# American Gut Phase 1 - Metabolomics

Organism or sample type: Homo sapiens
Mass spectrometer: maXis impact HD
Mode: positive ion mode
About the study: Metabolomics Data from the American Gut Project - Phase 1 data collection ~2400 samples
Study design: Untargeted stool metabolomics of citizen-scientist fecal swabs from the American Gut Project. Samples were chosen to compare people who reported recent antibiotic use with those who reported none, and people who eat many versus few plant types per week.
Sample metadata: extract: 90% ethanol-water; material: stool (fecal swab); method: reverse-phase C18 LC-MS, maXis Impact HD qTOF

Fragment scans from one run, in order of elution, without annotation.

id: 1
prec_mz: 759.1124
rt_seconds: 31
mzs: [624.030,623.032,622.031,541.014,540.012,498.011,479.002,478.003,475.983,455.980,411.990,349.965,331.956,329.966,269.937,247.933,245.946,204.970,139.093,138.092,122.068,121.064]
intensities: [2,15,100,2,8,2,2,2,3,2,3,2,2,2,3,3,2,2,3,36,3,24]

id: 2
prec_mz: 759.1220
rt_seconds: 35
mzs: [624.030,623.037,622.028,618.002,558.021,540.003,524.024,455.988,448.406,436.480,413.978,366.978,354.075,331.946,289.935,282.163,245.939,139.093,138.091,122.071,121.066,93.069]
intensities: [5,19,100,2,2,4,2,5,2,2,2,2,2,3,2,2,3,4,41,5,23,2]

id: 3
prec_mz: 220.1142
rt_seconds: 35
mzs: [213.948,178.123,175.091,174.908,173.126,163.041,162.077,160.065,149.065,148.062,136.058,126.057,123.043,121.051,116.929,104.050]
intensities: [5,8,7,9,5,7,20,6,13,100,10,6,6,12,12,7]

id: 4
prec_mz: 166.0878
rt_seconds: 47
mzs: [166.085,162.008,142.970,136.953,131.053,128.939,125.986,124.088,120.081,119.986,108.959,84.959]
intensities: [8,6,9,13,7,11,5,6,100,5,8,47]

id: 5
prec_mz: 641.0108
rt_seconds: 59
mzs: [637.986,633.588,602.023,594.950,560.130,546.943,523.168,520.017,506.934,453.988,436.305,402.979,396.126,336.162,289.077,247.934,242.929,238.047,222.217,152.048]
intensities: [64,64,67,47,50,56,53,64,47,44,83,56,67,78,56,56,69,100,69,81]

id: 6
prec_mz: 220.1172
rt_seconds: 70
mzs: [220.120,211.119,207.115,202.113,202.056,201.098,190.999,186.031,184.092,181.039,176.017,152.948,136.952,103.078,90.051,87.041,86.060]
intensities: [100,6,8,12,7,6,17,10,5,11,11,8,6,13,9,10,7]

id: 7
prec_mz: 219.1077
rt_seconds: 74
mzs: [219.110,217.102,209.011,192.961,184.955,148.010,137.126,136.929,124.076,122.971,111.042,103.075,90.052]
intensities: [100,51,15,20,19,15,20,12,33,24,17,14,18]

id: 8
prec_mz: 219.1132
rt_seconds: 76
mzs: [217.108,216.266,213.958,202.105,179.005,173.132,167.022,162.923,159.006]
intensities: [100,13,13,13,19,21,12,11,10]

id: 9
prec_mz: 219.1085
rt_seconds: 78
mzs: [219.111,217.101,215.961,214.013,201.164,197.946,190.958,174.004,173.071,148.050,107.910]
intensities: [87,100,45,30,30,21,37,45,41,41,49]

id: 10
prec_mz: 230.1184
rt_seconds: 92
mzs: [230.116,220.875,219.050,217.058,215.097,201.071,200.069,183.031,179.991,178.982,152.132,128.952,123.099,116.067,86.096]
intensities: [100,5,6,16,40,5,13,8,6,10,7,9,10,6,7]

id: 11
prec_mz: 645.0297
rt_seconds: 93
mzs: [645.028,601.798,499.994,450.985,436.902,389.057,381.933,370.228,364.008,351.964,333.018,243.017,202.945,179.183,175.079]
intensities: [100,35,46,37,74,76,65,44,48,57,59,61,48,76,52]

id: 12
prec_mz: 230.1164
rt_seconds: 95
mzs: [230.115,215.092,193.043,185.075,183.958,183.040,168.081,141.958,125.025,121.965,117.056,86.098,77.019]
intensities: [100,52,4,6,7,5,6,6,6,4,5,8,5]

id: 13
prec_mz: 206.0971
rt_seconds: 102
mzs: [194.949,189.074,188.069,182.940,176.032,170.061,159.089,155.061,148.085,146.061,145.055,144.084,143.072,132.087,131.075,118.067,117.056,115.052,108.990]
intensities: [4,13,100,5,5,10,8,4,6,26,3,4,10,7,5,4,6,4,4]

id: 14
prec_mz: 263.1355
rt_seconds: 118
mzs: [263.136,261.250,261.132,261.093,248.930,244.091,239.112,221.019,219.016,217.072,202.133,198.928,173.989,159.092,148.102,132.081]
intensities: [35,2,100,5,3,2,2,4,2,2,2,2,2,2,2,3]

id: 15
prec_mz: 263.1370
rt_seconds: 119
mzs: [263.135,261.131,257.921,247.138,245.034,207.059,200.073,186.941,181.927,175.049,169.051,167.055,150.064,139.031,107.046]
intensities: [60,100,2,3,2,2,2,2,2,2,2,3,2,2,5]

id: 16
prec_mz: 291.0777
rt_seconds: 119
mzs: [291.077,289.089,287.985,284.062,283.910,275.112,273.036,267.029,262.152,245.022,239.086,234.950,227.199,207.052,187.086,181.045,177.044,176.072,151.079,146.061,139.038,89.060]
intensities: [42,100,6,6,6,6,6,6,6,9,7,6,11,6,6,8,8,7,8,7,7,6]

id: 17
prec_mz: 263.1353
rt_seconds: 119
mzs: [263.135,261.130,245.094,237.124,225.906,219.071,218.118,200.169,200.069,193.060,192.100,188.100,187.077,172.951,146.104,143.135,139.072,120.983,95.086]
intensities: [35,100,4,2,2,2,3,2,2,1,2,2,2,1,2,2,2,2,2]

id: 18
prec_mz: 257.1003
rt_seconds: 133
mzs: [257.097,242.086,240.090,239.150,235.974,232.902,229.174,217.042,214.110,195.063,190.088,184.099,177.110,171.982,168.933,159.148,141.032,139.129,112.051,84.960]
intensities: [100,7,10,13,7,6,6,6,8,8,10,9,7,6,6,4,6,10,7,15]

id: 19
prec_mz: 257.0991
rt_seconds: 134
mzs: [257.099,241.098,239.153,231.012,222.079,216.060,210.078,159.932,154.087,146.085,139.034,138.981,135.058,89.059,85.027]
intensities: [100,7,17,7,6,12,10,8,14,11,8,6,8,7,17]

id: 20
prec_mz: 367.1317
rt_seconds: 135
mzs: [365.176,357.231,339.052,324.184,322.126,321.123,319.110,277.100,264.107,251.077,239.056,235.149,231.072,231.054,229.085,207.056,181.040,161.078,154.092,145.016,97.098,84.079]
intensities: [11,6,6,8,24,100,8,34,8,8,6,6,8,7,6,14,11,6,7,6,7,6]

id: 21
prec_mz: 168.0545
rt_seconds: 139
mzs: [168.053,162.009,151.096,150.035,148.054,146.046,144.964,139.053,126.048,122.043,113.036,102.971]
intensities: [100,22,10,7,10,10,14,11,27,10,9,7]

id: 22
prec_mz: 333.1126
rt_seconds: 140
mzs: [333.116,331.123,308.144,290.065,287.010,286.074,275.112,265.037,242.076,230.105,229.160,225.125,219.072,215.086,212.916,194.129,177.038,168.077,159.085,133.087,128.069,84.081]
intensities: [100,9,5,5,10,5,12,7,5,7,5,7,6,6,5,6,5,5,5,7,6,6]

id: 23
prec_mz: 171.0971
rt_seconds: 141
mzs: [171.098,160.073,158.062,148.022,147.021,146.995,146.067,143.969,140.042,130.968,130.002,128.951,126.092,115.052,106.960,99.102]
intensities: [100,7,4,10,5,5,6,6,7,5,6,4,9,11,6,3]

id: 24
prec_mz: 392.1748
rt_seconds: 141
mzs: [390.125,369.022,358.003,347.177,344.944,341.244,312.215,312.163,302.155,301.175,300.206,291.126,258.163,252.939,248.940,209.013,195.113,191.097,185.089,167.079,165.093,163.077]
intensities: [9,9,12,11,9,8,100,10,8,11,9,8,9,10,8,8,9,11,9,8,8,8]

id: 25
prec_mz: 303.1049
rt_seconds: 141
mzs: [303.108,301.244,301.122,284.170,283.121,276.123,275.115,271.034,267.171,256.091,250.180,248.112,245.100,243.062,242.081,239.135,237.136,234.898,229.039,207.047,127.885,86.097]
intensities: [100,29,48,30,30,24,34,31,23,30,23,30,27,23,24,24,28,30,25,28,29,23]

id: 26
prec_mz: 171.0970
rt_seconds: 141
mzs: [171.097,169.056,161.010,160.074,159.058,150.014,146.061,145.102,142.069,134.012,132.049,130.968,130.011,126.092,112.075,102.972,84.081,83.925,83.072,82.067,81.068]
intensities: [100,4,3,6,2,4,4,2,5,3,5,3,4,4,3,5,8,4,4,5,4]

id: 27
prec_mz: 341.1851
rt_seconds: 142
mzs: [341.185,339.180,323.167,299.112,269.107,247.134,243.064,235.114,226.121,224.113,223.026,204.026,202.081,200.944,184.075,172.101,167.074,165.024,160.076,144.980,136.929,135.095]
intensities: [100,8,8,8,9,10,10,8,10,8,8,11,8,8,11,9,9,8,16,9,8,10]

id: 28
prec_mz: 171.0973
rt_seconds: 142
mzs: [171.097,168.054,161.989,153.093,148.973,148.020,136.111,130.009,115.049,110.095,107.085,103.045,84.959]
intensities: [100,4,4,4,3,3,3,4,3,3,6,5,3]

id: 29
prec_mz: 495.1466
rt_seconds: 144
mzs: [495.150,493.172,493.117,479.182,463.166,450.118,437.086,407.193,380.215,375.198,349.189,321.152,320.887,283.108,263.093,249.913,243.984,197.103,177.165,154.042,149.043,125.061]
intensities: [100,9,10,6,7,8,6,7,7,13,6,8,7,7,7,7,10,9,7,7,7,7]

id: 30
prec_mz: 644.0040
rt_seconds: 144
mzs: [644.013,641.184,641.005,637.961,626.184,622.029,614.205,602.021,561.062,519.172,512.099,503.176,503.069,475.056,471.000,354.078,317.811,310.088,307.677,242.148,99.043,83.050]
intensities: [100,11,12,10,11,10,10,19,10,18,10,10,12,14,11,14,16,10,11,10,12,14]
